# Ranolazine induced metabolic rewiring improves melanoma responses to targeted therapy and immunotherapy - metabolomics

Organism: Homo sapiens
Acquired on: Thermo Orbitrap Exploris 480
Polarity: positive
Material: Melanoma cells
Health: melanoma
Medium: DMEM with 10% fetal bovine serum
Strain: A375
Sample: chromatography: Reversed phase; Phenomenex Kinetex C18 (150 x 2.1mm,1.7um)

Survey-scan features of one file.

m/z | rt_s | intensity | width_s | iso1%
270.243 | 13 | 4.9e4 | 26 | -
110.009 | 13 | 4.9e4 | 2 | -
98.984 | 13 | 7.8e4 | 32 | -
74.032 | 14 | 7.3e4 | 3 | -
102.092 | 14 | 6.3e4 | 32 | -
111.039 | 14 | 5.3e4 | 6 | -
186.112 | 14 | 5.7e4 | 34 | -
227.410 | 14 | 1.2e5 | 3 | -
149.956 | 14 | 8.2e4 | 11 | -
112.520 | 14 | 6.1e4 | 1 | -
90.507 | 15 | 7.0e5 | 1 | -
113.029 | 15 | 9.2e4 | 3 | -
158.081 | 16 | 6.7e4 | 34 | -
151.096 | 16 | 5.4e4 | 33 | -
171.102 | 16 | 7.0e4 | 9 | -
90.028 | 16 | 5.3e4 | 26 | -
303.884 | 16 | 6.4e4 | 14 | -
90.507 | 17 | 7.4e5 | 5 | -
113.029 | 17 | 9.1e4 | 2 | -
209.154 | 17 | 5.0e4 | 29 | -
99.014 | 17 | 6.5e5 | 19 | -
179.064 | 17 | 5.1e4 | 16 | -
108.518 | 17 | 6.1e4 | 6 | -
119.029 | 17 | 6.5e4 | 6 | -
137.060 | 18 | 4.9e4 | 16 | -
298.086 | 19 | 6.4e4 | 34 | -
113.029 | 19 | 8.2e4 | 3 | -
241.180 | 19 | 5.3e4 | 23 | -
185.117 | 19 | 5.0e4 | 11 | -
113.029 | 21 | 1.0e5 | 6 | -
155.993 | 21 | 4.9e4 | 1 | -
125.060 | 21 | 5.3e4 | 34 | -
101.011 | 21 | 5.0e4 | 1 | -
256.235 | 22 | 5.7e4 | 30 | -
300.061 | 22 | 5.6e4 | 28 | -
101.011 | 23 | 4.8e4 | 6 | -
171.102 | 23 | 6.1e4 | 3 | -
186.076 | 23 | 4.9e4 | 25 | -
225.196 | 23 | 5.7e4 | 28 | -
89.011 | 23 | 4.9e4 | 3 | -
149.023 | 23 | 5.2e4 | 31 | -
403.219 | 24 | 5.1e4 | 2 | -
268.264 | 24 | 6.0e4 | 33 | -
167.977 | 24 | 5.1e4 | 11 | -
163.133 | 24 | 5.2e4 | 32 | -
139.003 | 25 | 7.3e4 | 35 | -
417.212 | 25 | 5.0e4 | 24 | -
139.075 | 27 | 6.6e4 | 33 | -
171.102 | 27 | 6.3e4 | 2 | -
90.507 | 27 | 6.1e5 | 6 | -
84.028 | 27 | 5.3e4 | 19 | -
186.993 | 28 | 1.1e5 | 28 | -
113.029 | 28 | 7.2e4 | 3 | -
88.023 | 28 | 6.3e4 | 8 | -
97.534 | 28 | 5.8e4 | 29 | -
171.101 | 28 | 5.7e4 | 1 | -
106.520 | 29 | 5.1e4 | 2 | -
72.044 | 29 | 5.5e4 | 32 | -
117.530 | 29 | 5.0e4 | 9 | -
204.967 | 29 | 5.6e4 | 25 | -
239.201 | 30 | 6.6e4 | 32 | -
139.112 | 30 | 6.6e4 | 33 | -
171.102 | 30 | 6.1e4 | 2 | -
204.087 | 30 | 5.2e4 | 10 | -
406.241 | 30 | 4.8e4 | 13 | -
81.070 | 30 | 7.4e4 | 15 | -
113.029 | 30 | 8.7e4 | 2 | -
165.091 | 30 | 5.7e4 | 19 | -
93.034 | 31 | 8.0e4 | 27 | -
128.107 | 31 | 7.3e4 | 34 | -
187.133 | 31 | 7.2e4 | 33 | -
74.060 | 32 | 9.6e4 | 14 | -
88.023 | 32 | 6.3e4 | 4 | -
201.149 | 32 | 5.8e4 | 34 | -
190.993 | 32 | 5.0e4 | 29 | -
111.522 | 32 | 8.3e4 | 6 | -
98.514 | 32 | 5.3e4 | 4 | -
144.085 | 32 | 5.3e4 | 16 | -
100.039 | 32 | 7.0e4 | 33 | -
159.965 | 32 | 7.8e4 | 25 | -
211.169 | 32 | 6.3e4 | 28 | -
197.154 | 32 | 6.1e4 | 7 | -
187.096 | 33 | 5.2e4 | 28 | -
99.034 | 33 | 5.0e4 | 30 | -
171.101 | 33 | 5.8e4 | 2 | -
132.121 | 33 | 8.7e4 | 27 | -
113.030 | 34 | 6.1e4 | 2 | -
90.507 | 34 | 4.9e5 | 3 | -
98.514 | 34 | 7.1e4 | 4 | -
198.001 | 34 | 7.2e4 | 29 | -
172.097 | 34 | 5.6e4 | 33 | -
143.040 | 34 | 3.5e5 | 2 | -
176.013 | 34 | 2.3e5 | 3 | -
207.985 | 34 | 1.2e5 | 3 | -
148.019 | 34 | 1.2e5 | 7 | -
199.029 | 34 | 7.2e4 | 2 | -
111.522 | 34 | 7.1e4 | 4 | -
102.013 | 34 | 6.2e4 | 3 | -
341.305 | 34 | 6.0e4 | 1 | -
172.018 | 35 | 1.6e5 | 2 | -
293.971 | 35 | 5.2e4 | 1 | -
100.011 | 35 | 1.6e5 | 2 | -
215.993 | 35 | 1.4e5 | 1 | -
91.006 | 35 | 1.2e5 | 2 | -
273.950 | 35 | 7.6e4 | 2 | -
185.983 | 35 | 6.8e4 | 2 | -
171.101 | 35 | 6.3e4 | 1 | -
149.953 | 35 | 5.3e4 | 4 | -
74.033 | 35 | 1.1e6 | 2 | -
82.014 | 35 | 5.4e5 | 2 | -
100.025 | 35 | 3.5e5 | 2 | -
255.939 | 35 | 3.1e5 | 2 | -
103.552 | 35 | 2.6e5 | 1 | -
129.020 | 35 | 2.6e5 | 1 | -
156.051 | 35 | 2.0e5 | 2 | -
82.040 | 35 | 1.9e5 | 2 | -
250.961 | 35 | 1.7e5 | 2 | -
103.050 | 35 | 1.1e5 | 2 | -
127.075 | 35 | 9.7e4 | 1 | -
95.546 | 35 | 9.6e4 | 2 | -
224.990 | 35 | 9.2e4 | 1 | -
92.040 | 35 | 9.0e4 | 2 | -
98.035 | 35 | 8.5e4 | 1 | -
118.050 | 35 | 7.8e4 | 6 | -
134.045 | 35 | 7.0e4 | 1 | -
92.541 | 35 | 6.3e4 | 2 | -
168.025 | 35 | 6.3e4 | 1 | -
203.007 | 35 | 6.0e4 | 1 | -
85.076 | 35 | 6.0e4 | 4 | -
152.036 | 36 | 1.0e6 | 2 | 10
94.547 | 36 | 7.8e5 | 2 | -
242.000 | 36 | 7.0e5 | 2 | 21
265.016 | 36 | 5.7e5 | 2 | 24
91.542 | 36 | 4.8e5 | 2 | -
169.046 | 36 | 3.9e5 | 2 | -
111.010 | 36 | 3.3e5 | 2 | -
97.552 | 36 | 3.1e5 | 2 | -
72.028 | 36 | 3.1e5 | 2 | -
129.020 | 36 | 2.9e5 | 2 | -
97.053 | 36 | 2.9e5 | 1 | -
84.038 | 36 | 2.8e5 | 2 | -
71.529 | 36 | 2.4e5 | 2 | -
146.030 | 36 | 2.1e5 | 1 | -
85.045 | 36 | 2.1e5 | 2 | -
233.618 | 36 | 2.1e5 | 2 | -
242.623 | 36 | 1.9e5 | 2 | -
168.051 | 36 | 1.6e5 | 2 | -
141.051 | 36 | 1.5e5 | 2 | -
75.032 | 36 | 1.3e5 | 2 | -
244.947 | 36 | 1.0e5 | 2 | -
165.051 | 36 | 9.1e4 | 2 | -
156.014 | 36 | 8.8e4 | 1 | -
296.965 | 36 | 8.3e4 | 2 | -
170.041 | 36 | 8.1e4 | 1 | -
227.945 | 36 | 7.4e4 | 1 | -
78.037 | 36 | 7.2e4 | 2 | -
195.025 | 36 | 7.0e4 | 2 | -
103.561 | 36 | 6.9e4 | 1 | -
103.542 | 36 | 6.9e4 | 1 | -
90.045 | 36 | 6.7e4 | 2 | -
239.967 | 36 | 5.7e4 | 1 | -
403.250 | 36 | 5.6e4 | 1 | -
101.025 | 36 | 5.6e4 | 1 | -
141.007 | 36 | 5.4e4 | 1 | -
190.979 | 36 | 5.3e4 | 2 | -
234.617 | 36 | 5.2e4 | 1 | -
97.054 | 36 | 2.2e5 | 2 | -
103.053 | 36 | 1.9e5 | 2 | -
71.531 | 36 | 1.1e5 | 2 | -
225.987 | 36 | 1.1e5 | 1 | -
84.011 | 36 | 8.1e4 | 2 | -
142.035 | 36 | 8.1e4 | 2 | -
90.544 | 36 | 8.0e4 | 2 | -
218.984 | 36 | 6.4e4 | 1 | -
164.067 | 36 | 5.8e4 | 1 | -
147.113 | 36 | 5.1e5 | 2 | -
146.165 | 36 | 7.8e5 | 3 | 9
318.937 | 36 | 2.9e5 | 1 | -
386.925 | 36 | 2.8e5 | 1 | -
454.912 | 36 | 2.0e5 | 1 | -
522.900 | 36 | 1.8e5 | 1 | -
268.961 | 36 | 1.5e5 | 1 | -
304.894 | 37 | 3.8e5 | 2 | -
140.068 | 37 | 3.7e5 | 3 | -
372.882 | 37 | 2.3e5 | 2 | -
236.907 | 37 | 1.9e5 | 2 | -
590.887 | 37 | 1.8e5 | 2 | -
177.996 | 37 | 1.5e5 | 1 | -
544.894 | 37 | 1.2e6 | 2 | 20
612.882 | 37 | 1.0e6 | 2 | 19
680.869 | 37 | 9.9e5 | 2 | 27
748.856 | 37 | 7.9e5 | 2 | 28
816.844 | 37 | 5.8e5 | 2 | 29
623.879 | 37 | 4.4e5 | 2 | -
72.081 | 37 | 2.4e5 | 2 | -
440.869 | 37 | 2.3e5 | 2 | -
696.845 | 37 | 1.5e5 | 2 | -
624.380 | 37 | 1.4e5 | 1 | -
492.881 | 37 | 1.3e5 | 1 | -
714.863 | 37 | 9.7e4 | 1 | -
168.100 | 37 | 7.5e4 | 2 | -
759.854 | 37 | 6.4e5 | 2 | 25
657.873 | 37 | 5.7e5 | 2 | 41
793.848 | 37 | 5.6e5 | 2 | 49
861.835 | 37 | 4.8e5 | 2 | 43
884.831 | 37 | 4.2e5 | 2 | 42
895.829 | 37 | 4.1e5 | 2 | 19
699.853 | 37 | 3.0e5 | 1 | -
760.355 | 37 | 2.8e5 | 2 | 56
952.819 | 37 | 2.7e5 | 1 | 34
801.834 | 37 | 2.2e5 | 1 | -
270.978 | 37 | 2.1e5 | 2 | -
794.349 | 37 | 2.1e5 | 2 | 131
828.342 | 37 | 2.0e5 | 1 | 85
589.885 | 37 | 1.8e5 | 1 | -
508.857 | 37 | 1.7e5 | 2 | -
185.115 | 37 | 1.6e5 | 3 | -
832.819 | 37 | 1.5e5 | 1 | -
644.832 | 37 | 1.5e5 | 2 | -
288.922 | 37 | 1.3e5 | 2 | -
775.828 | 37 | 1.2e5 | 1 | -
208.094 | 37 | 1.2e5 | 2 | -
560.869 | 37 | 1.2e5 | 2 | -
930.323 | 37 | 1.2e5 | 1 | 103
424.894 | 37 | 1.1e5 | 1 | -
768.342 | 37 | 1.1e5 | 1 | -
195.063 | 37 | 1.1e5 | 2 | -
900.805 | 37 | 1.0e5 | 1 | -
223.130 | 37 | 1.0e5 | 1 | -
467.102 | 37 | 8.2e4 | 2 | -
725.860 | 37 | 7.3e5 | 2 | 37
691.866 | 37 | 6.3e5 | 2 | 46
827.841 | 37 | 5.7e5 | 2 | 30
929.822 | 37 | 3.4e5 | 2 | 36
767.841 | 37 | 3.2e5 | 1 | -
383.204 | 37 | 3.0e5 | 3 | -
963.816 | 37 | 2.6e5 | 2 | 37
726.361 | 37 | 2.4e5 | 2 | 115
195.099 | 37 | 2.1e5 | 3 | -
665.860 | 37 | 2.0e5 | 1 | -
869.822 | 37 | 1.9e5 | 1 | -
122.058 | 37 | 1.8e5 | 3 | -
139.048 | 37 | 1.8e5 | 3 | -
862.337 | 37 | 1.8e5 | 2 | 118
173.078 | 37 | 1.7e5 | 2 | -
167.079 | 37 | 1.7e5 | 3 | -
156.042 | 37 | 1.6e5 | 2 | -
169.095 | 37 | 1.5e5 | 2 | -
707.841 | 37 | 1.3e5 | 1 | -
809.822 | 37 | 1.3e5 | 1 | -
673.847 | 37 | 1.2e5 | 1 | -
277.214 | 37 | 1.2e5 | 2 | -
631.866 | 37 | 1.2e5 | 1 | -
937.810 | 37 | 1.1e5 | 1 | -
381.298 | 37 | 1.1e5 | 2 | -
802.336 | 37 | 9.7e4 | 1 | -
734.349 | 37 | 8.8e4 | 2 | -
196.073 | 37 | 8.7e4 | 2 | -
218.186 | 37 | 8.6e4 | 1 | -
259.064 | 37 | 7.2e4 | 1 | -
669.372 | 38 | 1.2e6 | 1 | 51
441.189 | 38 | 1.2e6 | 3 | 20
737.359 | 38 | 1.2e6 | 1 | 51
880.819 | 38 | 1.1e6 | 1 | 18
635.378 | 38 | 1.1e6 | 1 | -
365.193 | 38 | 1.1e6 | 3 | 25
914.813 | 38 | 1.1e6 | 1 | 31
805.346 | 38 | 9.5e5 | 1 | 57
70.542 | 38 | 9.2e5 | 2 | -
839.340 | 38 | 8.8e5 | 1 | 147
948.807 | 38 | 8.7e5 | 1 | 24
608.869 | 38 | 8.7e5 | 1 | -
78.096 | 38 | 8.4e5 | 1 | -
873.334 | 38 | 7.6e5 | 1 | 55
907.328 | 38 | 6.9e5 | 1 | 120
601.384 | 38 | 6.7e5 | 1 | 52
85.651 | 38 | 6.5e5 | 1 | -
941.321 | 38 | 6.0e5 | 1 | -
711.352 | 38 | 5.6e5 | 1 | 77
779.340 | 38 | 5.1e5 | 1 | 86
93.205 | 38 | 5.0e5 | 1 | -
156.077 | 38 | 4.6e5 | 3 | -
677.358 | 38 | 4.5e5 | 1 | 86
813.333 | 38 | 4.2e5 | 1 | 85
643.365 | 38 | 4.1e5 | 1 | -
208.131 | 38 | 3.6e5 | 3 | -
820.819 | 38 | 3.5e5 | 1 | -
847.327 | 38 | 3.5e5 | 1 | 75
949.308 | 38 | 3.2e5 | 1 | 66
574.876 | 38 | 3.2e5 | 1 | -
609.371 | 38 | 3.0e5 | 1 | -
532.895 | 38 | 2.9e5 | 1 | -
81.874 | 38 | 2.9e5 | 1 | -
74.319 | 38 | 2.8e5 | 1 | -
100.759 | 38 | 2.7e5 | 1 | -
567.390 | 38 | 2.6e5 | 2 | -
616.857 | 38 | 2.3e5 | 1 | -
210.089 | 38 | 2.3e5 | 3 | -
189.160 | 38 | 2.0e5 | 2 | -
835.828 | 38 | 2.0e5 | 2 | 69
658.374 | 38 | 1.9e5 | 2 | -
66.765 | 38 | 1.9e5 | 1 | -
167.068 | 38 | 1.7e5 | 1 | -
89.428 | 38 | 1.6e5 | 1 | -
327.052 | 38 | 1.4e5 | 2 | -
321.240 | 38 | 1.1e5 | 2 | -
584.860 | 38 | 1.0e5 | 1 | -
154.047 | 38 | 9.7e4 | 1 | -
175.119 | 38 | 9.0e5 | 2 | -
922.800 | 38 | 8.4e5 | 2 | -
745.346 | 38 | 6.8e5 | 1 | 62
752.831 | 38 | 5.6e5 | 1 | -
166.084 | 38 | 5.1e5 | 3 | -
881.321 | 38 | 4.3e5 | 1 | -
684.844 | 38 | 4.3e5 | 1 | -
181.095 | 38 | 3.9e5 | 3 | -
304.261 | 38 | 3.6e5 | 3 | -
888.806 | 38 | 3.1e5 | 1 | -
353.266 | 38 | 2.7e5 | 2 | -
135.003 | 38 | 2.7e5 | 2 | -
462.862 | 38 | 2.6e5 | 1 | -
394.874 | 38 | 2.5e5 | 1 | -
197.101 | 38 | 2.5e5 | 2 | -
152.068 | 38 | 2.1e5 | 3 | -
210.110 | 38 | 1.9e5 | 3 | -
278.245 | 38 | 1.7e5 | 3 | -
182.115 | 38 | 1.6e5 | 3 | -
320.256 | 38 | 1.5e5 | 3 | -
174.938 | 38 | 9.8e5 | 2 | -
106.951 | 38 | 6.8e5 | 2 | -
200.041 | 38 | 2.5e5 | 2 | -
193.131 | 38 | 2.3e5 | 3 | -
305.245 | 38 | 2.1e5 | 3 | -
493.202 | 38 | 2.1e5 | 3 | -
178.059 | 38 | 1.9e5 | 3 | -
191.077 | 38 | 1.8e5 | 2 | -
122.925 | 38 | 1.7e5 | 1 | -
293.209 | 38 | 1.7e5 | 2 | -
200.081 | 38 | 1.3e5 | 3 | -
192.099 | 38 | 1.3e5 | 3 | -
185.042 | 38 | 1.1e5 | 2 | -
248.891 | 39 | 6.6e5 | 1 | -
278.923 | 39 | 5.8e5 | 1 | -
227.407 | 39 | 4.0e5 | 3 | -
186.912 | 39 | 3.8e5 | 1 | -
244.871 | 39 | 1.0e6 | 1 | -
150.932 | 39 | 5.9e5 | 1 | -
227.410 | 39 | 5.4e5 | 3 | -
188.176 | 39 | 4.7e5 | 2 | -
484.789 | 39 | 4.7e5 | 1 | -
364.829 | 39 | 1.9e5 | 5 | -
260.027 | 39 | 1.9e5 | 2 | -
380.770 | 39 | 1.1e6 | 1 | -
326.805 | 39 | 1.0e6 | 1 | -
210.888 | 39 | 9.1e5 | 1 | -
224.865 | 39 | 9.0e5 | 1 | -
285.996 | 39 | 8.4e5 | 1 | -
222.029 | 39 | 7.7e5 | 1 | -
340.782 | 39 | 6.8e5 | 1 | -
304.826 | 39 | 5.6e5 | 1 | -
112.896 | 39 | 4.7e5 | 1 | -
268.894 | 39 | 3.1e5 | 1 | -
246.868 | 39 | 2.8e5 | 1 | -
287.993 | 39 | 2.7e5 | 1 | -
422.788 | 39 | 1.5e5 | 2 | -
150.014 | 39 | 1.5e5 | 1 | -
376.732 | 39 | 1.1e6 | 1 | -
272.795 | 39 | 1.1e6 | 1 | -
514.679 | 39 | 1.1e6 | 1 | -
388.712 | 39 | 1.1e6 | 1 | -
492.650 | 39 | 1.0e6 | 1 | -
390.709 | 39 | 1.0e6 | 1 | -
516.676 | 39 | 1.0e6 | 1 | -
98.919 | 39 | 1.0e6 | 1 | -
238.863 | 39 | 1.0e6 | 2 | -
200.859 | 39 | 1.0e6 | 1 | -
572.637 | 39 | 9.8e5 | 1 | -
330.753 | 39 | 9.7e5 | 1 | -
400.759 | 39 | 9.5e5 | 1 | -
270.798 | 39 | 8.9e5 | 1 | -
264.014 | 39 | 8.9e5 | 1 | -
296.821 | 39 | 8.2e5 | 2 | -
318.773 | 39 | 7.9e5 | 1 | -
448.668 | 39 | 7.9e5 | 1 | -
574.635 | 39 | 6.8e5 | 1 | -
354.780 | 39 | 6.8e5 | 1 | -
472.694 | 39 | 6.6e5 | 1 | -
414.735 | 39 | 6.6e5 | 1 | -
260.815 | 39 | 6.5e5 | 1 | -
342.800 | 39 | 6.3e5 | 2 | -
434.738 | 39 | 6.1e5 | 2 | -
169.058 | 39 | 6.0e5 | 2 | -
356.777 | 39 | 5.9e5 | 2 | -
512.682 | 39 | 5.9e5 | 1 | -
318.821 | 39 | 5.7e5 | 2 | -
298.818 | 39 | 5.6e5 | 2 | -
328.756 | 39 | 5.6e5 | 1 | -
316.824 | 39 | 5.6e5 | 2 | -
169.986 | 39 | 5.6e5 | 2 | -
630.596 | 39 | 5.4e5 | 1 | -
